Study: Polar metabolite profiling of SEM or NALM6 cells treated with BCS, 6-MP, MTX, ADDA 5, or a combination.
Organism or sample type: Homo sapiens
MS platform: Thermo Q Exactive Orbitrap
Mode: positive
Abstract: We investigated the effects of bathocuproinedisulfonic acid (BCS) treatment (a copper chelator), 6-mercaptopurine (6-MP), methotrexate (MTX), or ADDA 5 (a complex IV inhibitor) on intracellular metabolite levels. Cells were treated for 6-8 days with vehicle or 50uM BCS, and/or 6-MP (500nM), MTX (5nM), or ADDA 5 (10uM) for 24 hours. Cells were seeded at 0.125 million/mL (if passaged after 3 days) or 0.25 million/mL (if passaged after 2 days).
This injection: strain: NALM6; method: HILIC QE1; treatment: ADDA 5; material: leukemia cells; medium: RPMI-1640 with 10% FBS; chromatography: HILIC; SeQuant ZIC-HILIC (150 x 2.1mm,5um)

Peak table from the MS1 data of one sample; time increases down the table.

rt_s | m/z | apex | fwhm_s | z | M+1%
439 | 352.123 | 1.1e5 | 19 | - | -
439 | 338.341 | 9.3e4 | 24 | - | -
439 | 270.060 | 8.5e4 | 26 | - | -
441 | 277.103 | 1.7e5 | 24 | - | -
441 | 319.046 | 1.4e5 | 15 | - | -
443 | 172.060 | 5.8e5 | 29 | - | -
443 | 188.055 | 4.7e5 | 23 | - | -
443 | 338.071 | 3.2e5 | 18 | - | -
443 | 272.040 | 1.5e5 | 15 | - | -
443 | 364.067 | 1.4e5 | 19 | - | -
443 | 227.066 | 1.4e5 | 45 | - | -
443 | 292.065 | 1.3e5 | 29 | - | -
443 | 310.076 | 1.2e5 | 13 | - | -
443 | 211.071 | 1.1e5 | 19 | - | -
443 | 189.050 | 9.5e4 | 37 | - | -
443 | 178.034 | 7.1e4 | 23 | - | -
444 | 274.091 | 5.9e5 | 18 | - | -
444 | 366.132 | 4.6e5 | 15 | - | -
444 | 291.068 | 3.6e5 | 15 | - | -
444 | 155.081 | 3.2e5 | 81 | - | -
444 | 401.069 | 1.9e5 | 19 | - | -
444 | 182.044 | 1.4e5 | 50 | - | -
444 | 234.060 | 1.2e5 | 56 | - | -
444 | 274.054 | 1.1e5 | 15 | - | -
444 | 207.061 | 1.1e5 | 13 | - | -
444 | 298.127 | 9.0e4 | 19 | - | -
444 | 170.067 | 8.6e4 | 10 | - | -
446 | 143.056 | 6.3e5 | 8 | - | -
446 | 332.095 | 6.2e5 | 8 | - | -
446 | 444.056 | 6.0e5 | 8 | - | -
446 | 719.057 | 5.0e5 | 8 | - | -
446 | 408.113 | 4.8e5 | 10 | - | -
446 | 276.071 | 4.5e5 | 18 | - | -
446 | 275.076 | 4.4e5 | 8 | - | -
446 | 266.087 | 4.1e5 | 47 | - | -
446 | 158.044 | 4.1e5 | 76 | - | -
446 | 293.086 | 4.1e5 | 13 | - | -
446 | 342.043 | 4.0e5 | 18 | - | -
446 | 501.053 | 3.9e5 | 6 | - | -
446 | 347.058 | 3.8e5 | 13 | - | -
446 | 322.076 | 3.6e5 | 18 | - | -
446 | 326.071 | 3.4e5 | 13 | - | -
446 | 204.050 | 3.4e5 | 19 | - | -
446 | 218.065 | 3.3e5 | 26 | - | -
446 | 113.107 | 3.1e5 | 76 | - | -
446 | 132.060 | 3.0e5 | 13 | - | -
446 | 291.034 | 2.8e5 | 13 | - | -
446 | 195.061 | 2.8e5 | 19 | - | -
446 | 322.113 | 2.8e5 | 77 | - | -
446 | 324.056 | 2.5e5 | 13 | - | -
446 | 308.097 | 2.5e5 | 27 | - | -
446 | 398.073 | 2.5e5 | 11 | - | -
446 | 239.139 | 2.5e5 | 35 | - | -
446 | 244.027 | 2.3e5 | 10 | - | -
446 | 283.049 | 2.3e5 | 16 | - | -
446 | 206.066 | 2.3e5 | 47 | - | -
446 | 370.077 | 2.2e5 | 26 | - | -
446 | 352.067 | 2.2e5 | 19 | - | -
446 | 293.097 | 2.1e5 | 23 | - | -
446 | 397.074 | 2.1e5 | 26 | - | -
446 | 124.073 | 2.1e5 | 10 | - | -
446 | 334.075 | 2.0e5 | 18 | - | -
446 | 137.071 | 2.0e5 | 90 | - | -
446 | 375.091 | 2.0e5 | 39 | - | -
446 | 315.068 | 1.9e5 | 18 | - | -
446 | 301.053 | 1.9e5 | 24 | - | -
446 | 144.029 | 1.7e5 | 27 | - | -
446 | 205.081 | 1.7e5 | 39 | - | -
446 | 174.997 | 1.6e5 | 14 | - | -
446 | 354.102 | 1.6e5 | 29 | - | -
446 | 402.115 | 1.6e5 | 13 | - | -
446 | 186.039 | 1.6e5 | 31 | - | -
446 | 115.123 | 1.4e5 | 13 | - | -
446 | 331.027 | 1.3e5 | 13 | - | -
446 | 129.018 | 1.3e5 | 18 | - | -
446 | 194.084 | 1.3e5 | 76 | - | -
446 | 244.042 | 1.3e5 | 14 | - | -
446 | 254.084 | 1.3e5 | 45 | - | -
446 | 307.066 | 1.2e5 | 11 | - | -
446 | 407.081 | 1.2e5 | 27 | - | -
446 | 342.102 | 1.2e5 | 32 | - | -
446 | 251.095 | 1.1e5 | 56 | - | -
446 | 219.061 | 1.1e5 | 10 | - | -
446 | 116.107 | 1.0e5 | 18 | - | -
447 | 215.066 | 6.4e5 | 29 | - | -
447 | 499.055 | 5.7e5 | 10 | - | -
447 | 107.065 | 5.6e5 | 10 | - | -
447 | 497.059 | 5.3e5 | 6 | - | -
447 | 78.067 | 5.0e5 | 19 | - | -
447 | 448.050 | 4.4e5 | 8 | - | -
447 | 405.113 | 3.3e5 | 6 | - | -
447 | 209.076 | 3.2e5 | 27 | - | -
447 | 393.049 | 3.1e5 | 18 | - | -
447 | 205.191 | 2.9e5 | 71 | - | -
447 | 170.044 | 2.3e5 | 18 | - | -
447 | 442.059 | 2.2e5 | 14 | - | -
447 | 707.074 | 2.1e5 | 16 | - | -
447 | 181.037 | 1.7e5 | 14 | - | -
447 | 176.091 | 1.6e5 | 18 | - | -
447 | 128.143 | 1.5e5 | 19 | - | -
